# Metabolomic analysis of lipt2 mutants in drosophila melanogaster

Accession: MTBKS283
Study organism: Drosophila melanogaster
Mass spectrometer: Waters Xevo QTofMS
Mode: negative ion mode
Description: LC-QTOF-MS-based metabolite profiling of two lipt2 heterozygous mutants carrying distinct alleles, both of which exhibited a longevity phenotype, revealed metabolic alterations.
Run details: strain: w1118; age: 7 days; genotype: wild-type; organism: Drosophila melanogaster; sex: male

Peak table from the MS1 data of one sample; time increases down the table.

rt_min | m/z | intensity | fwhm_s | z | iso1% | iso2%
1.30 | 268.976 | 1.0e1 | 6 | - | - | -
1.31 | 88.987 | 2.0e0 | 5 | - | - | -
1.38 | 142.973 | 1.5e1 | 8 | - | - | -
1.44 | 188.970 | 1.1e1 | 6 | - | - | -
1.45 | 60.016 | 7.1e0 | 14 | - | - | -
1.49 | 142.970 | 1.0e1 | 8 | - | - | -
1.49 | 128.956 | 6.8e0 | 5 | - | - | -
1.54 | 158.993 | 7.1e0 | 10 | - | - | -
1.55 | 300.049 | 1.0e1 | 4 | - | - | -
1.55 | 201.024 | 6.1e0 | 5 | - | - | -
1.61 | 142.976 | 1.5e1 | 6 | - | - | -
1.61 | 218.007 | 1.1e1 | 15 | - | - | -
1.63 | 240.975 | 1.4e1 | 6 | - | - | -
1.63 | 78.960 | 8.8e0 | 3 | - | - | -
1.63 | 61.017 | 3.0e0 | 5 | - | - | -
1.63 | 218.901 | 2.0e0 | 6 | - | - | -
1.68 | 229.005 | 7.1e0 | 3 | - | - | -
1.70 | 114.058 | 6.1e0 | 6 | - | - | -
1.73 | 143.021 | 3.0e0 | 6 | - | - | -
1.76 | 142.022 | 1.0e1 | 6 | - | - | -
1.77 | 240.971 | 1.5e1 | 8 | - | - | -
1.77 | 244.961 | 8.1e0 | 6 | - | - | -
1.77 | 103.042 | 2.0e0 | 4 | - | - | -
1.80 | 144.968 | 4.1e0 | 5 | - | - | -
1.84 | 89.023 | 3.0e0 | 6 | - | - | -
1.85 | 242.970 | 9.1e0 | 11 | - | - | -
1.86 | 103.039 | 6.1e0 | 6 | - | - | -
1.87 | 299.002 | 5.1e0 | 6 | - | - | -
1.89 | 78.964 | 4.1e0 | 4 | - | - | -
1.91 | 60.017 | 7.3e0 | 3 | - | - | -
1.92 | 184.958 | 4.1e0 | 6 | - | - | -
1.94 | 105.016 | 4.1e0 | 6 | - | - | -
1.99 | 156.105 | 4.1e0 | 6 | - | - | -
1.99 | 114.051 | 3.3e0 | 10 | - | - | -
2.00 | 240.968 | 1.2e1 | 8 | - | - | -
2.03 | 242.966 | 1.0e1 | 4 | - | - | -
2.05 | 201.023 | 5.1e0 | 8 | - | - | -
2.06 | 78.960 | 5.1e0 | 5 | - | - | -
2.08 | 87.007 | 9.1e0 | 7 | - | - | -
2.12 | 299.010 | 8.1e0 | 6 | - | - | -
2.14 | 218.008 | 1.0e1 | 7 | - | - | -
2.18 | 188.969 | 1.0e1 | 4 | - | - | -
2.21 | 140.011 | 2.0e0 | 7 | - | - | -
2.25 | 60.015 | 5.1e0 | 5 | - | - | -
2.28 | 143.021 | 5.3e0 | 7 | - | - | -
2.29 | 218.002 | 7.1e0 | 10 | - | - | -
2.31 | 89.019 | 4.1e0 | 4 | - | - | -
2.34 | 157.995 | 3.0e0 | 8 | - | - | -
2.34 | 114.051 | 3.0e0 | 6 | - | - | -
2.40 | 96.965 | 1.2e1 | 15 | - | - | -
2.41 | 242.971 | 8.1e0 | 7 | - | - | -
2.44 | 354.061 | 1.6e1 | 13 | - | - | -
2.44 | 203.996 | 3.0e0 | 5 | - | - | -
2.46 | 188.972 | 9.0e0 | 9 | - | - | -
2.46 | 102.958 | 3.0e0 | 6 | - | - | -
2.49 | 240.967 | 1.5e1 | 9 | - | - | -
2.51 | 60.017 | 7.1e0 | 12 | - | - | -
2.53 | 78.960 | 2.0e0 | 5 | - | - | -
2.63 | 244.969 | 8.1e0 | 7 | - | - | -
2.63 | 128.957 | 6.1e0 | 6 | - | - | -
2.67 | 201.027 | 6.1e0 | 4 | - | - | -
2.68 | 118.917 | 1.5e1 | 6 | - | - | -
2.68 | 78.958 | 3.0e0 | 5 | - | - | -
2.69 | 142.019 | 1.1e1 | 7 | - | - | -
2.69 | 306.070 | 5.1e0 | 9 | - | - | -
2.70 | 240.973 | 1.2e1 | 4 | - | - | -
2.70 | 188.970 | 1.1e1 | 6 | - | - | -
2.73 | 312.091 | 1.1e1 | 5 | - | - | -
2.73 | 128.007 | 4.1e0 | 7 | - | - | -
2.74 | 220.994 | 8.1e0 | 6 | - | - | -
2.75 | 118.920 | 1.4e1 | 6 | - | - | -
2.78 | 116.966 | 2.0e0 | 4 | - | - | -
2.80 | 305.061 | 2.0e0 | 6 | - | - | -
2.83 | 128.961 | 7.1e0 | 12 | - | - | -
2.84 | 242.964 | 8.1e0 | 8 | - | - | -
2.84 | 60.019 | 5.1e0 | 11 | - | - | -
2.89 | 144.047 | 1.5e1 | 5 | - | - | -
2.94 | 142.020 | 9.1e0 | 3 | - | - | -
2.94 | 96.968 | 5.1e0 | 6 | - | - | -
2.98 | 158.985 | 6.1e0 | 6 | - | - | -
2.98 | 192.957 | 3.0e0 | 4 | - | - | -
3.00 | 70.945 | 4.1e0 | 7 | - | - | -
3.00 | 306.079 | 3.0e0 | 5 | - | - | -
3.01 | 188.970 | 9.1e0 | 11 | - | - | -
3.02 | 142.017 | 1.3e1 | 4 | - | - | -
3.02 | 116.973 | 6.1e0 | 4 | - | - | -
3.03 | 299.002 | 7.1e0 | 11 | - | - | -
3.05 | 102.958 | 5.1e0 | 9 | - | - | -
3.08 | 218.010 | 9.0e0 | 4 | - | - | -
3.08 | 220.996 | 3.0e0 | 6 | - | - | -
3.09 | 170.830 | 3.0e0 | 6 | - | - | -
3.11 | 118.920 | 6.4e0 | 11 | - | - | -
3.12 | 89.024 | 7.1e0 | 9 | - | - | -
3.12 | 201.026 | 7.1e0 | 10 | - | - | -
3.12 | 87.047 | 5.1e0 | 7 | - | - | -
3.14 | 96.970 | 4.1e0 | 13 | - | - | -
3.14 | 87.042 | 2.0e0 | 6 | - | - | -
3.15 | 70.948 | 3.0e0 | 9 | - | - | -
3.16 | 70.944 | 4.1e0 | 6 | - | - | -
3.16 | 114.058 | 4.1e0 | 5 | - | - | -
3.17 | 89.029 | 5.1e0 | 6 | - | - | -
3.21 | 116.974 | 4.1e0 | 8 | - | - | -
3.21 | 174.955 | 3.0e0 | 9 | - | - | -
3.23 | 144.045 | 3.0e0 | 7 | - | - | -
3.24 | 142.020 | 1.2e1 | 10 | - | - | -
3.25 | 244.967 | 7.1e0 | 6 | - | - | -
3.26 | 128.959 | 1.0e1 | 13 | - | - | -
3.26 | 60.017 | 8.7e0 | 9 | - | - | -
3.26 | 103.035 | 4.1e0 | 6 | - | - | -
3.29 | 170.838 | 4.1e0 | 5 | - | - | -
3.29 | 61.015 | 2.0e0 | 5 | - | - | -
3.31 | 158.994 | 9.4e0 | 7 | - | - | -
3.31 | 60.014 | 7.1e0 | 11 | - | - | -
3.31 | 87.044 | 6.1e0 | 5 | - | - | -
3.37 | 184.965 | 2.0e0 | 6 | - | - | -
3.38 | 188.966 | 8.0e0 | 5 | - | - | -
3.39 | 72.943 | 2.0e0 | 5 | - | - | -
3.40 | 220.990 | 8.1e0 | 4 | - | - | -
3.40 | 70.947 | 3.0e0 | 9 | - | - | -
3.43 | 192.956 | 2.0e0 | 6 | - | - | -
3.44 | 226.957 | 5.1e0 | 6 | - | - | -
3.45 | 172.831 | 7.6e0 | 6 | - | - | -
3.45 | 156.097 | 5.1e0 | 6 | - | - | -
3.45 | 128.999 | 3.0e0 | 2 | - | - | -
3.46 | 158.989 | 6.6e0 | 10 | - | - | -
3.49 | 203.986 | 3.0e0 | 4 | - | - | -
3.49 | 70.938 | 2.0e0 | 4 | - | - | -
3.49 | 96.040 | 2.0e0 | 5 | - | - | -
3.50 | 232.993 | 2.0e0 | 4 | - | - | -
3.50 | 314.984 | 2.0e0 | 6 | - | - | -
3.51 | 242.969 | 9.1e0 | 7 | - | - | -
3.51 | 114.056 | 2.0e0 | 5 | - | - | -
3.53 | 60.020 | 7.1e0 | 6 | - | - | -
3.56 | 299.010 | 6.1e0 | 8 | - | - | -
3.57 | 188.971 | 1.3e1 | 7 | - | - | -
3.58 | 218.007 | 1.3e1 | 11 | - | - | -
3.58 | 87.045 | 4.1e0 | 3 | - | - | -
3.63 | 60.015 | 5.1e0 | 3 | - | - | -
3.64 | 96.965 | 6.5e0 | 6 | - | - | -
3.64 | 102.959 | 3.0e0 | 3 | - | - | -
3.64 | 103.042 | 2.0e0 | 8 | - | - | -
3.65 | 374.996 | 2.0e0 | 5 | - | - | -
3.67 | 184.955 | 4.1e0 | 6 | - | - | -
3.71 | 60.020 | 7.3e0 | 6 | - | - | -
3.72 | 218.003 | 8.4e0 | 7 | - | - | -
3.75 | 299.006 | 1.0e1 | 6 | - | - | -
3.77 | 116.971 | 5.1e0 | 8 | - | - | -
3.77 | 186.955 | 3.0e0 | 6 | - | - | -
3.78 | 142.019 | 8.1e0 | 3 | - | - | -
3.78 | 136.871 | 4.1e0 | 5 | - | - | -
3.80 | 128.960 | 1.0e1 | 5 | - | - | -
3.81 | 60.017 | 8.1e0 | 8 | - | - | -
3.81 | 72.939 | 3.0e0 | 5 | - | - | -
3.82 | 170.831 | 6.1e0 | 6 | - | - | -
3.85 | 89.021 | 9.1e0 | 5 | - | - | -
3.86 | 187.007 | 3.0e0 | 7 | - | - | -
3.88 | 128.001 | 4.1e0 | 8 | - | - | -
3.88 | 157.989 | 3.0e0 | 5 | - | - | -
3.91 | 142.977 | 1.3e1 | 9 | - | - | -
3.91 | 218.009 | 9.1e0 | 4 | - | - | -
3.92 | 240.970 | 1.3e1 | 6 | - | - | -
3.92 | 96.961 | 1.1e1 | 4 | - | - | -
3.93 | 102.957 | 5.1e0 | 8 | - | - | -
3.95 | 228.162 | 3.0e0 | 3 | - | - | -
3.95 | 171.070 | 2.0e0 | 7 | - | - | -
3.98 | 240.965 | 1.2e1 | 4 | - | - | -
3.98 | 91.003 | 4.1e0 | 5 | - | - | -
3.99 | 60.016 | 6.0e0 | 6 | - | - | -
4.01 | 156.113 | 3.0e0 | 5 | - | - | -
4.01 | 125.041 | 3.0e0 | 8 | - | - | -
4.02 | 128.959 | 8.1e0 | 4 | - | - | -
4.02 | 103.041 | 3.0e0 | 8 | - | - | -
4.05 | 242.969 | 8.1e0 | 8 | - | - | -
4.06 | 87.011 | 8.1e0 | 4 | - | - | -
4.08 | 89.023 | 8.1e0 | 7 | - | - | -
4.08 | 156.097 | 2.0e0 | 8 | - | - | -
4.10 | 242.961 | 8.8e0 | 7 | - | - | -
4.12 | 244.960 | 7.1e0 | 8 | - | - | -
4.12 | 192.963 | 3.0e0 | 7 | - | - | -
4.14 | 120.038 | 4.1e0 | 8 | - | - | -
4.15 | 188.971 | 9.1e0 | 3 | - | - | -
4.15 | 87.007 | 7.1e0 | 10 | - | - | -
4.16 | 299.003 | 5.1e0 | 7 | - | - | -
4.17 | 96.964 | 6.1e0 | 5 | - | - | -
4.24 | 60.014 | 7.3e0 | 4 | - | - | -
4.26 | 201.023 | 3.0e0 | 6 | - | - | -
4.29 | 179.055 | 4.1e0 | 4 | - | - | -
4.30 | 60.018 | 5.1e0 | 4 | - | - | -
4.30 | 103.043 | 3.0e0 | 3 | - | - | -
4.30 | 102.946 | 2.0e0 | 6 | - | - | -
4.35 | 70.944 | 3.0e0 | 6 | - | - | -
4.38 | 170.835 | 5.1e0 | 9 | - | - | -
4.42 | 242.973 | 8.1e0 | 8 | - | - | -
4.42 | 96.964 | 6.1e0 | 4 | - | - | -
4.45 | 116.925 | 3.0e0 | 5 | - | - | -
4.47 | 158.991 | 7.6e0 | 4 | - | - | -
4.47 | 187.015 | 2.0e0 | 7 | - | - | -
4.48 | 104.950 | 3.0e0 | 7 | - | - | -
4.51 | 232.986 | 9.1e0 | 7 | - | - | -
4.54 | 101.025 | 3.0e0 | 6 | - | - | -
4.55 | 170.830 | 7.1e0 | 5 | - | - | -
4.58 | 91.006 | 4.5e0 | 4 | - | - | -
4.61 | 142.020 | 1.2e1 | 8 | - | - | -
4.65 | 60.017 | 1.0e1 | 7 | - | - | -
4.65 | 232.984 | 6.1e0 | 4 | - | - | -
4.66 | 156.105 | 2.0e0 | 7 | - | - | -
4.69 | 101.026 | 3.0e0 | 8 | - | - | -
4.70 | 175.258 | 6.6e0 | 4 | - | - | -
4.71 | 118.920 | 7.1e0 | 5 | - | - | -
4.72 | 256.045 | 1.3e1 | 6 | - | - | -
4.72 | 60.021 | 1.0e1 | 4 | - | - | -
4.72 | 133.010 | 1.0e1 | 5 | - | - | -
4.73 | 142.017 | 1.0e1 | 6 | - | - | -
4.73 | 96.962 | 9.1e0 | 12 | - | - | -
4.75 | 228.161 | 5.1e0 | 4 | - | - | -
4.76 | 218.005 | 1.0e1 | 6 | - | - | -
4.77 | 218.995 | 2.0e0 | 5 | - | - | -
4.78 | 102.954 | 6.1e0 | 5 | - | - | -
4.78 | 128.005 | 4.1e0 | 4 | - | - | -
4.82 | 242.968 | 1.1e1 | 4 | - | - | -
4.82 | 60.018 | 8.3e0 | 18 | - | - | -
4.83 | 188.975 | 1.1e1 | 4 | - | - | -
4.86 | 241.973 | 2.0e0 | 5 | - | - | -
4.87 | 232.988 | 1.0e1 | 7 | - | - | -
4.89 | 208.065 | 1.0e1 | 4 | - | - | -
4.89 | 118.924 | 9.1e0 | 5 | - | - | -
4.90 | 174.044 | 1.3e1 | 5 | - | - | -
4.90 | 170.051 | 9.1e0 | 4 | - | - | -
4.90 | 61.022 | 3.0e0 | 6 | - | - | -
4.90 | 241.973 | 2.0e0 | 5 | - | - | -
4.91 | 87.045 | 9.1e0 | 4 | - | - | -
4.92 | 174.833 | 1.2e1 | 6 | - | - | -
4.93 | 184.063 | 1.2e1 | 4 | - | - | -
4.94 | 240.977 | 1.2e1 | 7 | - | - | -
4.94 | 157.994 | 4.9e0 | 4 | - | - | -
4.99 | 88.040 | 1.1e1 | 4 | - | - | -
4.99 | 244.966 | 8.1e0 | 6 | - | - | -
4.99 | 254.083 | 7.1e0 | 4 | - | - | -
4.99 | 116.973 | 4.1e0 | 5 | - | - | -
4.99 | 522.901 | 3.0e0 | 6 | - | - | -
5.01 | 484.949 | 1.5e1 | 6 | - | - | -
5.01 | 91.003 | 5.1e0 | 6 | - | - | -
5.01 | 102.953 | 3.0e0 | 6 | - | - | -
5.05 | 159.067 | 3.0e0 | 4 | - | - | -
5.11 | 174.830 | 1.0e1 | 6 | - | - | -
5.11 | 171.062 | 5.1e0 | 7 | - | - | -
5.12 | 170.834 | 1.5e1 | 6 | - | - | -
5.12 | 128.960 | 9.1e0 | 4 | - | - | -
5.12 | 89.024 | 6.7e0 | 6 | - | - | -
5.12 | 129.020 | 5.4e0 | 6 | - | - | -
5.13 | 98.958 | 1.3e1 | 5 | - | - | -
5.13 | 188.972 | 7.1e0 | 6 | - | - | -
5.17 | 142.021 | 1.4e1 | 19 | - | - | -
5.17 | 117.049 | 2.4e0 | 5 | - | - | -
5.18 | 73.026 | 2.0e0 | 7 | - | - | -
5.19 | 125.042 | 4.1e0 | 6 | - | - | -
5.20 | 87.044 | 1.4e1 | 10 | - | - | -
5.21 | 124.009 | 7.1e0 | 6 | - | - | -
5.25 | 191.087 | 6.1e0 | 6 | - | - | -
5.27 | 172.833 | 2.0e0 | 4 | - | - | -
5.29 | 240.970 | 1.4e1 | 9 | - | - | -
5.33 | 634.136 | 9.1e0 | 4 | 1 | 44 | -
5.33 | 103.036 | 2.0e0 | 3 | - | - | -
5.35 | 207.015 | 1.2e1 | 4 | - | - | -
5.36 | 242.971 | 8.1e0 | 6 | - | - | -
5.38 | 60.017 | 1.2e1 | 15 | - | - | -
5.38 | 244.966 | 7.1e0 | 6 | - | - | -
5.39 | 232.986 | 1.3e1 | 11 | - | - | -
5.39 | 87.043 | 7.1e0 | 6 | - | - | -
5.39 | 128.963 | 5.1e0 | 6 | - | - | -
5.39 | 102.952 | 4.1e0 | 6 | - | - | -
5.45 | 91.005 | 4.1e0 | 4 | - | - | -
5.46 | 190.046 | 7.4e0 | 8 | - | - | -
5.46 | 169.049 | 7.1e0 | 7 | - | - | -
5.48 | 240.967 | 1.3e1 | 19 | - | - | -
5.48 | 89.021 | 1.1e1 | 2 | - | - | -
5.48 | 303.942 | 7.1e0 | 5 | - | - | -
5.48 | 194.988 | 2.0e0 | 5 | - | - | -
5.49 | 218.005 | 9.1e0 | 6 | - | - | -
5.49 | 105.014 | 4.1e0 | 6 | - | - | -
5.50 | 219.014 | 4.1e0 | 8 | - | - | -
5.54 | 227.028 | 9.7e0 | 4 | - | - | -
5.60 | 170.831 | 5.1e0 | 9 | - | - | -
5.60 | 128.001 | 4.1e0 | 8 | - | - | -
5.61 | 158.990 | 8.1e0 | 9 | - | - | -
5.61 | 161.087 | 4.1e0 | 4 | - | - | -
5.63 | 128.955 | 1.3e1 | 4 | - | - | -
5.63 | 191.088 | 5.6e0 | 6 | - | - | -
5.64 | 232.982 | 1.1e1 | 13 | - | - | -
5.64 | 121.033 | 2.0e0 | 6 | - | - | -
5.66 | 141.245 | 3.0e0 | 4 | - | - | -
5.68 | 96.968 | 6.5e0 | 9 | - | - | -
5.68 | 138.981 | 3.0e0 | 8 | - | - | -
5.69 | 129.018 | 1.4e1 | 6 | - | - | -
5.70 | 101.022 | 8.1e0 | 8 | - | - | -
5.70 | 85.031 | 6.2e0 | 5 | - | - | -
5.71 | 89.025 | 6.1e0 | 5 | - | - | -
5.71 | 194.776 | 2.0e0 | 4 | - | - | -
5.74 | 188.970 | 1.1e1 | 9 | - | - | -
5.75 | 201.026 | 5.1e0 | 5 | - | - | -
5.75 | 134.862 | 3.0e0 | 6 | - | - | -
5.75 | 116.973 | 2.0e0 | 4 | - | - | -
5.77 | 142.018 | 1.4e1 | 8 | - | - | -
5.77 | 87.045 | 6.1e0 | 4 | - | - | -
5.77 | 89.018 | 4.1e0 | 7 | - | - | -
5.78 | 173.003 | 1.0e1 | 5 | - | - | -
5.78 | 226.956 | 4.1e0 | 4 | - | - | -
5.80 | 338.990 | 1.1e1 | 6 | - | - | -
5.81 | 174.948 | 3.7e0 | 10 | - | - | -
5.82 | 170.835 | 1.5e1 | 5 | - | - | -
5.82 | 172.836 | 7.1e0 | 5 | - | - | -
5.82 | 105.020 | 5.1e0 | 3 | - | - | -
5.85 | 128.959 | 8.6e0 | 8 | - | - | -
5.89 | 188.976 | 1.0e1 | 7 | - | - | -
5.90 | 87.047 | 9.1e0 | 6 | - | - | -
5.90 | 91.002 | 4.1e0 | 3 | - | - | -
5.94 | 158.989 | 7.1e0 | 11 | - | - | -
5.95 | 186.963 | 2.0e0 | 4 | - | - | -
5.96 | 232.986 | 5.1e0 | 4 | - | - | -
5.96 | 161.080 | 5.0e0 | 11 | - | - | -
5.97 | 172.824 | 4.1e0 | 9 | - | - | -
5.97 | 199.942 | 2.0e0 | 8 | - | - | -
6.02 | 244.966 | 8.1e0 | 4 | - | - | -
6.02 | 125.040 | 5.0e0 | 5 | - | - | -
6.03 | 128.957 | 9.9e0 | 6 | - | - | -
6.04 | 89.026 | 8.1e0 | 4 | - | - | -
6.06 | 298.999 | 7.1e0 | 4 | - | - | -
6.08 | 60.018 | 9.1e0 | 18 | - | - | -
6.08 | 284.993 | 5.1e0 | 11 | - | - | -
6.09 | 102.955 | 3.0e0 | 5 | - | - | -
6.11 | 191.014 | 1.0e1 | 8 | - | - | -
6.11 | 191.087 | 5.1e0 | 6 | - | - | -
6.12 | 114.057 | 4.1e0 | 6 | - | - | -
6.13 | 96.959 | 6.9e0 | 10 | - | - | -
6.15 | 134.869 | 3.0e0 | 8 | - | - | -
6.19 | 116.975 | 6.1e0 | 7 | - | - | -
6.20 | 129.014 | 1.2e1 | 6 | - | - | -
6.20 | 218.004 | 1.1e1 | 8 | - | - | -
6.20 | 188.972 | 1.0e1 | 13 | - | - | -
6.22 | 223.019 | 3.0e0 | 6 | - | - | -
6.23 | 70.948 | 3.0e0 | 16 | - | - | -
6.23 | 407.007 | 2.0e0 | 8 | - | - | -
6.25 | 247.038 | 9.1e0 | 3 | - | - | -
6.27 | 242.967 | 7.9e0 | 5 | - | - | -
6.29 | 85.033 | 3.0e0 | 6 | - | - | -
6.29 | 72.937 | 2.0e0 | 8 | - | - | -
6.30 | 114.060 | 4.1e0 | 6 | - | - | -
6.31 | 70.948 | 3.0e0 | 16 | - | - | -
6.32 | 87.049 | 5.1e0 | 10 | - | - | -
6.33 | 89.024 | 7.1e0 | 9 | - | - | -
6.33 | 128.958 | 7.1e0 | 6 | - | - | -
6.33 | 159.068 | 5.1e0 | 3 | - | - | -
6.33 | 173.084 | 3.0e0 | 6 | - | - | -
6.34 | 96.965 | 7.1e0 | 6 | - | - | -
6.36 | 314.974 | 3.0e0 | 6 | - | - | -
6.39 | 128.005 | 4.1e0 | 9 | - | - | -
6.41 | 155.069 | 6.1e0 | 6 | - | - | -
6.41 | 87.049 | 5.1e0 | 10 | - | - | -
6.43 | 143.075 | 1.3e1 | 3 | - | - | -
6.43 | 228.171 | 2.0e0 | 8 | - | - | -
6.44 | 90.999 | 5.1e0 | 3 | - | - | -
6.44 | 142.771 | 3.0e0 | 7 | - | - | -
6.45 | 201.022 | 6.1e0 | 4 | - | - | -
6.46 | 116.974 | 5.1e0 | 5 | - | - | -
6.47 | 203.986 | 4.1e0 | 12 | - | - | -
6.48 | 101.060 | 3.0e0 | 5 | - | - | -
6.48 | 328.044 | 3.0e0 | 3 | - | - | -
6.51 | 191.095 | 3.0e0 | 6 | - | - | -
6.52 | 188.972 | 1.1e1 | 8 | - | - | -
6.52 | 238.993 | 3.0e0 | 8 | - | - | -
6.53 | 96.962 | 3.0e0 | 5 | - | - | -
6.57 | 87.048 | 8.1e0 | 4 | - | - | -
6.57 | 220.992 | 3.0e0 | 6 | - | - | -
6.61 | 129.014 | 2.0e0 | 9 | - | - | -
6.64 | 142.022 | 1.4e1 | 11 | - | - | -
6.64 | 100.041 | 4.1e0 | 5 | - | - | -
6.66 | 70.948 | 5.1e0 | 6 | - | - | -
6.67 | 191.019 | 7.1e0 | 3 | - | - | -
6.67 | 61.021 | 4.1e0 | 4 | - | - | -
6.67 | 114.058 | 2.0e0 | 8 | - | - | -
6.67 | 191.086 | 2.0e0 | 4 | - | - | -
6.68 | 89.025 | 8.1e0 | 6 | - | - | -
6.72 | 218.008 | 9.1e0 | 10 | - | - | -
6.72 | 96.965 | 3.0e0 | 5 | - | - | -
6.75 | 99.043 | 4.1e0 | 8 | - | - | -
6.78 | 203.987 | 4.1e0 | 6 | - | - | -
6.80 | 129.090 | 1.2e1 | 8 | - | - | -
6.81 | 170.839 | 4.1e0 | 8 | - | - | -
6.82 | 187.061 | 6.1e0 | 3 | - | - | -
6.82 | 201.032 | 6.1e0 | 5 | - | - | -
6.83 | 105.022 | 5.1e0 | 11 | - | - | -
6.85 | 173.080 | 1.5e1 | 6 | - | - | -
6.86 | 188.970 | 1.3e1 | 25 | - | - | -
6.86 | 158.994 | 8.1e0 | 12 | - | - | -
6.87 | 143.034 | 1.4e1 | 8 | - | - | -
6.88 | 121.030 | 5.6e0 | 7 | - | - | -
6.89 | 91.004 | 5.1e0 | 5 | - | - | -
6.90 | 129.096 | 1.3e1 | 6 | - | - | -
6.90 | 170.831 | 3.0e0 | 6 | - | - | -
6.93 | 191.020 | 5.1e0 | 8 | - | - | -
